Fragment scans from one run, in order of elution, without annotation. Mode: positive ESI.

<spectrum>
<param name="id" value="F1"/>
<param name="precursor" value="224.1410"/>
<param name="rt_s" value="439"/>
<mz>58.065 79.054 91.056 93.071 94.072 95.079 96.939 97.103 99.970 100.112 100.120 101.950 101.967 102.926 103.055 110.032 119.052 121.066 122.069 137.965 138.965 138.979 143.115 149.024 149.136 162.017 165.056 166.059 168.070 182.962 199.227 207.040</mz>
<intensity>3 4 4 32 3 1 1 1 3 9 2 6 2 5 2 1 3 30 4 10 4 5 2 1 2 1 100 9 1 3 2 2</intensity>
</spectrum>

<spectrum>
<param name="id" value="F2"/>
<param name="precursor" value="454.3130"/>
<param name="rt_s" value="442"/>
<mz>95.088 97.102 105.032 115.076 119.044 135.078 139.044 142.024 144.084 155.007 157.084 186.131 198.049 216.066 234.904 239.234 244.071 244.099 249.130 282.280 300.182 301.142 311.726 313.242 313.274 314.278 315.287 317.183 335.266 370.152 374.795 393.247 413.271 421.247 436.281 439.108</mz>
<intensity>2 5 2 5 3 2 2 2 2 2 2 2 3 3 3 3 2 2 2 9 3 2 2 3 100 23 3 8 6 3 3 6 11 3 6 2</intensity>
</spectrum>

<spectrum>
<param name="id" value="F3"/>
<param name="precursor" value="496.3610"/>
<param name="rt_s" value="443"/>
<mz>86.097 104.108 105.111 184.074 185.078 186.077 258.109 313.275 478.330 479.331</mz>
<intensity>1 57 3 100 6 1 4 2 24 8</intensity>
</spectrum>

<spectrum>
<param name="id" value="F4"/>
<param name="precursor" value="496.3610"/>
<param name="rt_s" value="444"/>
<mz>86.097 104.108 105.110 184.074 184.112 185.077 186.077 258.109 313.275 419.255 478.330 479.333</mz>
<intensity>2 62 4 100 1 7 1 3 3 2 24 8</intensity>
</spectrum>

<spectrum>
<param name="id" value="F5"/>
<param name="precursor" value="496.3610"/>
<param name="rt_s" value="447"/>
<mz>86.097 104.108 105.109 139.108 184.075 185.061 185.076 186.078 229.148 357.147 418.667 420.206 433.139 478.328 478.359 479.328 480.342 481.391</mz>
<intensity>1 50 2 1 100 2 3 1 1 4 2 1 2 20 2 8 2 1</intensity>
</spectrum>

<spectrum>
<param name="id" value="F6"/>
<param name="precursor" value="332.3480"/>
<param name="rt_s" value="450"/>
<mz>91.055 234.871 240.270 241.274 252.882</mz>
<intensity>30 12 100 23 47</intensity>
</spectrum>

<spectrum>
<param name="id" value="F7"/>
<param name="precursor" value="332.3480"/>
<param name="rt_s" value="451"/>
<mz>91.055 92.056 234.871 240.269 241.271 252.880</mz>
<intensity>52 5 13 100 15 61</intensity>
</spectrum>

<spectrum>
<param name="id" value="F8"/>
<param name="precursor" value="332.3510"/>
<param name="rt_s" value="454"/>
<mz>91.055 95.088 234.863 234.875 240.269 241.271 249.875 250.876 252.882</mz>
<intensity>41 8 6 13 100 22 10 5 97</intensity>
</spectrum>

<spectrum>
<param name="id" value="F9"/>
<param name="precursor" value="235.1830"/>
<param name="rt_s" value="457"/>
<mz>57.071 71.085 83.084 97.102 107.083 123.085 133.065 136.895 136.930 138.067 139.073 151.144 151.910 152.050 152.905 154.902 154.966 156.902 158.047 172.918 175.135 177.921 178.925 179.069 179.108 179.916 193.929 195.088 195.932 196.091 196.921 196.938 197.930 219.137 219.213 221.157</mz>
<intensity>9 3 3 3 3 3 5 7 13 20 3 3 5 3 12 42 6 4 3 3 3 36 3 5 58 8 4 45 100 4 9 7 51 5 5 3</intensity>
</spectrum>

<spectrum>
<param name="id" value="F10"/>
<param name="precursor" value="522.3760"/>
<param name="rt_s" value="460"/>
<mz>86.096 104.108 105.110 184.074 185.075 186.077 258.109 339.288 445.275 504.343 505.348</mz>
<intensity>2 61 3 100 6 1 2 3 1 28 8</intensity>
</spectrum>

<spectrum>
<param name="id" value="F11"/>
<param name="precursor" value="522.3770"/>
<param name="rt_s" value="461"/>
<mz>86.095 104.108 104.129 105.112 116.070 184.074 185.078 258.110 298.984 336.225 339.293 342.175 443.177 485.334 504.344 505.350 506.356</mz>
<intensity>1 65 1 3 1 100 9 3 1 1 4 1 1 1 24 10 1</intensity>
</spectrum>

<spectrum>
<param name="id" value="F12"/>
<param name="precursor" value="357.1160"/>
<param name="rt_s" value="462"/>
<mz>90.989 104.909 107.087 111.092 123.081 136.930 165.158 177.163 190.164 201.164 234.902 236.872 237.154 246.217 251.242 256.095 258.044 264.248 272.213 274.024 277.211 306.278 318.843 319.219</mz>
<intensity>19 25 19 18 26 37 45 27 23 49 100 24 25 26 21 29 39 20 33 19 33 34 47 24</intensity>
</spectrum>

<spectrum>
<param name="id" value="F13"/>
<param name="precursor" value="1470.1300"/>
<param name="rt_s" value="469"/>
<mz>120.081 133.062 263.104 280.130 281.130 296.146 427.198 428.206 590.275 659.282 704.308 705.307 707.312 791.336 792.340 834.909 865.459 938.379 938.414 939.385 1051.490 1150.557 1300.646 1301.132 1301.204 1301.643 1357.181 1357.700 1358.181 1413.727 1414.227 1414.680 1414.739 1415.216 1426.429 1426.769</mz>
<intensity>21 14 10 100 28 10 26 9 10 17 12 11 8 14 8 8 9 8 20 19 19 9 14 15 10 17 18 22 32 20 42 10 16 17 8 8</intensity>
</spectrum>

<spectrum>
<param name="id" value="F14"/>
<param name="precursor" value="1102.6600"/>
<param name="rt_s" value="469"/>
<mz>120.083 126.052 133.061 254.112 272.127 280.130 281.136 312.134 427.213 428.202 455.188 456.189 473.201 512.215 659.285 704.292 900.434 937.498 937.961 938.389 943.167 986.143 986.175 986.485 987.177 1008.505 1018.028 1019.845 1025.850 1051.453 1057.234 1066.524 1080.569 1086.539 1087.247 1091.559</mz>
<intensity>29 16 43 51 23 100 15 15 15 9 49 13 21 15 15 11 9 12 9 12 10 9 9 11 9 9 12 9 11 15 11 10 18 13 10 9</intensity>
</spectrum>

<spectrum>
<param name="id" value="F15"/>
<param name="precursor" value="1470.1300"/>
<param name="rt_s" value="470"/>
<mz>120.082 133.065 213.048 263.105 280.128 295.149 341.148 365.145 513.214 659.279 704.290 791.350 796.400 806.357 919.457 938.406 1051.465 1070.272 1150.564 1151.543 1155.619 1301.113 1301.648 1302.663 1357.200 1357.695 1358.181 1358.681 1377.047 1413.704 1414.266 1414.747 1415.222 1426.199 1426.377 1434.745</mz>
<intensity>26 11 11 16 100 18 13 10 13 18 17 11 10 11 10 19 14 11 14 13 10 26 13 10 10 12 23 15 13 19 18 24 13 10 10 11</intensity>
</spectrum>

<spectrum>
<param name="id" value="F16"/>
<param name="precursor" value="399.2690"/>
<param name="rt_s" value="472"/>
<mz>55.054 57.070 83.086 98.984 101.097 102.098 125.002 143.011 199.073 200.077 201.079 225.088 243.096 243.109 283.261 299.162 300.166 301.166 357.146 358.153</mz>
<intensity>2 6 13 5 24 2 2 13 100 6 2 2 4 1 1 55 7 1 5 3</intensity>
</spectrum>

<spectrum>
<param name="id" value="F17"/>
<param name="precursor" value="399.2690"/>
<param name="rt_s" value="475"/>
<mz>55.055 59.077 83.086 89.059 97.028 98.983 101.060 101.098 107.087 111.044 129.055 143.012 155.041 169.022 171.134 173.125 199.074 200.077 215.154 225.094 243.102 283.265 296.296 299.162 300.159 300.178 317.177 342.012 357.114 357.148 358.153 359.136 359.153 363.270 365.338 380.306</mz>
<intensity>3 1 18 2 2 6 3 23 1 4 2 14 2 2 2 1 100 6 1 2 5 10 2 58 4 6 2 2 2 29 20 3 9 3 2 2</intensity>
</spectrum>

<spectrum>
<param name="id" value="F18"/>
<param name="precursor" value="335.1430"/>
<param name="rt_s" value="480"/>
<mz>81.074 93.072 95.087 96.093 97.101 109.105 121.101 131.084 133.103 135.115 137.095 149.097 234.870 236.870 252.881 254.876 279.064 317.239</mz>
<intensity>4 5 16 5 6 7 9 6 4 5 4 5 18 12 100 48 7 6</intensity>
</spectrum>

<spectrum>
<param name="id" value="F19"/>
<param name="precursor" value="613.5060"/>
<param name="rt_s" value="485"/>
<mz>81.069 95.086 109.102 149.132 159.117 161.134 163.151 231.211 241.199 243.211 259.204 261.223 279.237 317.253 333.243 334.242 335.125 335.256 336.259 337.273 338.272 338.288 347.254 475.338 489.365 491.366 503.380 518.400 521.434 522.441 530.394 531.403 539.446 595.473 596.478 597.477</mz>
<intensity>13 9 12 7 7 14 11 7 8 10 34 42 9 8 27 10 18 100 21 47 15 11 12 7 8 7 9 7 17 9 8 9 12 94 38 7</intensity>
</spectrum>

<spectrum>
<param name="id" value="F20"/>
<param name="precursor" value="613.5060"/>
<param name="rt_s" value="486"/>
<mz>81.069 109.103 121.103 133.104 135.117 137.134 147.115 149.131 159.115 161.129 201.163 241.196 243.206 245.224 259.205 261.221 262.228 289.220 317.254 333.242 335.125 335.258 336.260 337.273 338.270 487.349 489.351 503.375 517.382 521.436 529.392 539.453 540.445 595.469 596.474 597.480</mz>
<intensity>8 16 16 11 9 11 10 9 9 8 9 11 8 7 30 44 10 6 17 41 9 100 23 34 7 9 13 9 7 25 11 11 8 92 36 12</intensity>
</spectrum>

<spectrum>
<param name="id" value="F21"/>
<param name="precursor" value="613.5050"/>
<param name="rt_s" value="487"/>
<mz>95.085 109.099 123.117 135.119 147.113 149.134 159.120 163.150 173.133 187.152 241.200 243.210 259.208 261.221 262.223 263.236 333.245 334.250 335.125 335.257 336.255 336.269 337.272 338.278 373.266 475.349 503.378 517.395 521.444 522.461 529.386 539.441 543.400 595.470 596.466 596.488</mz>
<intensity>9 9 8 14 7 9 9 7 8 7 7 11 26 40 11 7 33 12 8 100 15 13 43 10 7 7 10 9 12 7 8 15 11 83 27 14</intensity>
</spectrum>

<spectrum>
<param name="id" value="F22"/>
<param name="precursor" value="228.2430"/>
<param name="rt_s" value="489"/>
<mz>74.060 88.077 102.093 116.107 144.138 148.910 189.937 212.235</mz>
<intensity>17 100 94 26 20 21 40 21</intensity>
</spectrum>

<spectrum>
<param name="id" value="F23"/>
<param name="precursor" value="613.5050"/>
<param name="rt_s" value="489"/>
<mz>95.087 109.102 121.103 123.120 133.102 161.133 163.147 173.135 177.164 187.149 213.164 259.204 261.221 273.222 279.232 299.232 323.262 324.254 333.243 334.248 335.256 336.262 337.273 338.282 373.274 489.360 517.392 521.437 522.435 530.389 531.399 539.449 543.407 595.471 596.478 597.476</mz>
<intensity>9 7 8 14 8 9 7 9 8 7 7 25 36 7 6 11 6 8 38 6 100 23 55 10 6 7 6 24 8 7 9 13 16 90 53 16</intensity>
</spectrum>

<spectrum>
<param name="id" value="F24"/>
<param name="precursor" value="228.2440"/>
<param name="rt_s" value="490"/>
<mz>74.061 88.076 89.075 101.964 102.092 116.107 146.916 148.905 189.935</mz>
<intensity>18 100 18 16 53 15 25 18 35</intensity>
</spectrum>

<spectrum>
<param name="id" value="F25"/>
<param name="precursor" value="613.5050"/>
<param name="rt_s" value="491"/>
<mz>81.069 109.102 121.108 123.114 135.116 147.117 159.117 175.148 179.179 231.206 241.199 259.206 260.209 261.220 262.226 263.238 295.228 299.238 329.244 333.243 334.244 335.257 336.258 337.272 338.279 489.355 503.375 505.380 517.384 521.431 522.437 531.406 539.439 595.469 596.474 597.482</mz>
<intensity>8 12 6 9 11 6 11 6 7 6 11 26 6 35 12 8 6 7 6 22 8 100 11 35 9 12 6 6 9 18 8 8 15 76 36 7</intensity>
</spectrum>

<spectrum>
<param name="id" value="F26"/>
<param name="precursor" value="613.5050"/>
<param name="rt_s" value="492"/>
<mz>95.085 109.101 121.102 123.117 135.119 147.117 149.133 161.133 241.188 259.206 261.221 262.225 279.230 317.246 333.242 334.243 335.258 336.261 337.275 338.274 373.269 489.345 491.375 503.374 505.382 517.393 521.431 522.440 529.392 530.391 539.444 543.396 544.406 595.470 596.476 597.470</mz>
<intensity>10 9 8 17 12 7 12 9 12 35 47 20 8 14 48 9 100 28 73 11 10 8 7 7 8 11 24 11 8 8 17 9 7 88 41 17</intensity>
</spectrum>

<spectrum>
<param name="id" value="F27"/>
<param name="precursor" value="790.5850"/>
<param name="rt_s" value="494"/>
<mz>184.074 185.076 186.079 261.222 291.236 335.258 337.271 496.339 613.477 650.437 651.435 690.467 691.470 754.540 755.530 771.532 772.544 772.578 773.554 774.549 774.593</mz>
<intensity>100 6 2 1 1 8 2 1 5 9 3 7 4 3 1 1 11 2 7 4 1</intensity>
</spectrum>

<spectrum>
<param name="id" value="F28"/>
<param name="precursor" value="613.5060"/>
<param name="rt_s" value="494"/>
<mz>81.070 95.086 109.101 121.101 123.116 135.118 147.116 149.134 161.135 173.136 241.192 242.200 259.206 261.223 262.222 263.236 281.212 323.259 333.243 334.246 335.257 336.260 337.273 338.276 489.358 493.399 503.370 515.368 521.437 522.441 539.440 543.402 595.473 596.479 597.468 597.494</mz>
<intensity>11 7 10 9 9 11 9 10 7 7 14 6 41 42 14 6 7 6 27 6 100 23 52 13 6 7 18 6 32 15 12 8 90 33 7 8</intensity>
</spectrum>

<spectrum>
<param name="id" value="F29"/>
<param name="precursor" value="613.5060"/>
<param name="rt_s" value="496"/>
<mz>81.070 95.086 109.100 133.099 135.119 147.116 149.135 159.117 161.132 163.152 241.191 255.196 259.205 261.220 262.224 279.231 317.247 323.256 333.243 334.240 335.258 336.263 337.273 338.277 347.246 489.348 503.364 517.389 521.434 522.437 539.445 543.402 557.455 595.473 596.476 597.474</mz>
<intensity>8 12 9 9 8 10 9 8 9 7 14 8 29 51 14 8 10 9 33 8 91 27 51 12 7 10 7 7 27 9 15 14 7 100 39 7</intensity>
</spectrum>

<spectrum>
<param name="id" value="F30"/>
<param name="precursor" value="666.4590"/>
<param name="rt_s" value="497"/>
<mz>71.084 89.060 133.087 133.097 177.109 184.073 185.067 185.080 221.086 259.203 341.009 342.020 355.075 356.067 415.256 429.087 430.098 431.093 446.127 533.339 629.395 649.412 650.563</mz>
<intensity>1 5 6 2 1 100 2 4 2 1 2 2 2 2 1 4 3 1 2 1 1 1 2</intensity>
</spectrum>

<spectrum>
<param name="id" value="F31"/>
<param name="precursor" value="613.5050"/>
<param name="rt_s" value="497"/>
<mz>95.087 109.100 121.101 123.116 133.099 149.132 161.134 241.199 243.208 253.179 255.198 259.208 261.222 263.233 279.234 297.243 317.250 333.239 334.245 335.257 336.262 337.273 338.278 489.358 491.374 503.367 517.395 521.435 522.445 529.392 531.406 539.445 543.396 595.471 596.470 597.474</mz>
<intensity>7 13 9 9 8 10 7 9 8 8 7 27 62 10 8 7 8 35 12 99 18 54 13 14 8 9 8 29 9 10 7 14 10 100 50 14</intensity>
</spectrum>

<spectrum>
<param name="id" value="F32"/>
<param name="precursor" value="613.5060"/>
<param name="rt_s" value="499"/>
<mz>95.084 107.086 109.102 121.101 123.119 147.116 159.116 163.149 173.132 241.174 241.196 243.212 259.206 261.223 262.216 279.229 317.248 333.242 334.247 335.257 336.263 337.274 338.283 475.341 489.365 491.372 503.377 521.441 522.439 539.440 540.443 543.404 595.474 596.471 597.468 597.491</mz>
<intensity>8 10 11 7 8 9 9 8 10 7 21 7 28 53 9 9 11 25 15 90 25 58 6 7 13 9 10 26 10 8 12 16 100 40 8 7</intensity>
</spectrum>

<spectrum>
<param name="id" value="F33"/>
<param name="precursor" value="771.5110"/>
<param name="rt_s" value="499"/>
<mz>184.074 185.078 335.260 629.548 754.538 755.542 756.552 757.545 757.572</mz>
<intensity>100 7 3 3 6 2 33 7 3</intensity>
</spectrum>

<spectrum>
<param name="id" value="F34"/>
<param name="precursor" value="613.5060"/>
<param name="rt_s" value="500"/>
<mz>109.103 133.103 135.117 147.118 149.133 159.117 161.133 173.131 241.193 255.195 259.204 261.221 262.226 263.235 305.241 317.253 323.258 333.242 334.247 335.258 336.263 337.274 338.279 471.365 489.360 491.371 503.378 503.432 521.433 522.430 539.446 540.448 543.412 595.471 596.473 597.473</mz>
<intensity>9 7 6 5 7 5 7 7 11 5 25 34 11 8 6 5 7 23 8 100 16 38 12 7 10 6 12 5 20 9 14 8 5 87 25 10</intensity>
</spectrum>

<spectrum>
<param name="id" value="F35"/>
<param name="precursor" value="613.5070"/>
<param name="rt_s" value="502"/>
<mz>81.070 95.087 109.103 123.117 133.086 135.117 147.117 149.133 161.131 175.149 243.210 259.206 261.221 262.224 263.235 291.239 309.244 317.253 333.240 334.244 335.259 336.264 337.274 338.278 471.366 472.376 503.370 503.413 517.385 521.435 522.446 539.446 543.404 595.473 596.476 597.480</mz>
<intensity>13 9 9 14 11 11 9 13 8 8 8 32 56 16 12 12 9 8 33 12 99 21 64 13 33 21 8 9 8 26 9 18 14 100 50 18</intensity>
</spectrum>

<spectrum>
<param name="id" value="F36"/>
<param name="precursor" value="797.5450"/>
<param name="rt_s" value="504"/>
<mz>184.073 185.075 519.295 520.297 659.446 780.552 781.551 782.565</mz>
<intensity>100 5 18 5 20 69 32 32</intensity>
</spectrum>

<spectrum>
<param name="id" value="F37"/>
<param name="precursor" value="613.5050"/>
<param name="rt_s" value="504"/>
<mz>89.060 107.087 109.102 123.116 135.116 147.117 149.133 157.098 161.135 163.148 213.154 241.179 241.193 259.205 261.221 262.224 273.219 317.243 333.242 334.246 335.257 336.261 337.273 489.359 491.373 503.374 521.441 529.399 530.393 531.401 539.450 543.406 557.415 595.469 596.474 597.474</mz>
<intensity>6 6 9 6 11 6 7 7 7 10 7 8 13 41 54 7 9 8 37 12 100 19 56 14 6 9 16 7 8 9 19 11 6 86 33 13</intensity>
</spectrum>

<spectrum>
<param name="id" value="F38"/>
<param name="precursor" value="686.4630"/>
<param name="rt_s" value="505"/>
<mz>184.074 185.077 186.080 429.088 431.089 491.118</mz>
<intensity>100 4 1 1 3 1</intensity>
</spectrum>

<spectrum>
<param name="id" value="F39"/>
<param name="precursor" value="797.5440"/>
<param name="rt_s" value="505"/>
<mz>184.075 185.073 519.286 519.308 780.551 781.556 782.569 783.579</mz>
<intensity>100 6 5 5 81 34 33 7</intensity>
</spectrum>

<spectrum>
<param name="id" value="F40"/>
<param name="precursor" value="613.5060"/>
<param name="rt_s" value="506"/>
<mz>81.069 95.085 109.101 135.119 149.135 161.134 173.131 241.179 241.198 247.203 259.206 260.212 261.222 262.223 297.236 313.253 317.246 333.246 334.252 335.258 336.263 337.274 338.274 489.359 503.370 505.384 517.379 521.435 522.438 531.408 539.446 540.447 543.404 595.472 596.475 597.479</mz>
<intensity>6 7 9 10 6 7 8 6 7 6 20 8 46 9 7 6 7 34 6 100 16 39 11 13 13 6 6 25 10 8 14 9 8 76 46 7</intensity>
</spectrum>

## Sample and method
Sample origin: Camellia sinensis
Study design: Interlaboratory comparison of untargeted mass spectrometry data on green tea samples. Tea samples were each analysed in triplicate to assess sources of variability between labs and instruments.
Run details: material: green tea
Title: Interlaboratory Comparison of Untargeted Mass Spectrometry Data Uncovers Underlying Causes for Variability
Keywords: natural products, green tea, comparison
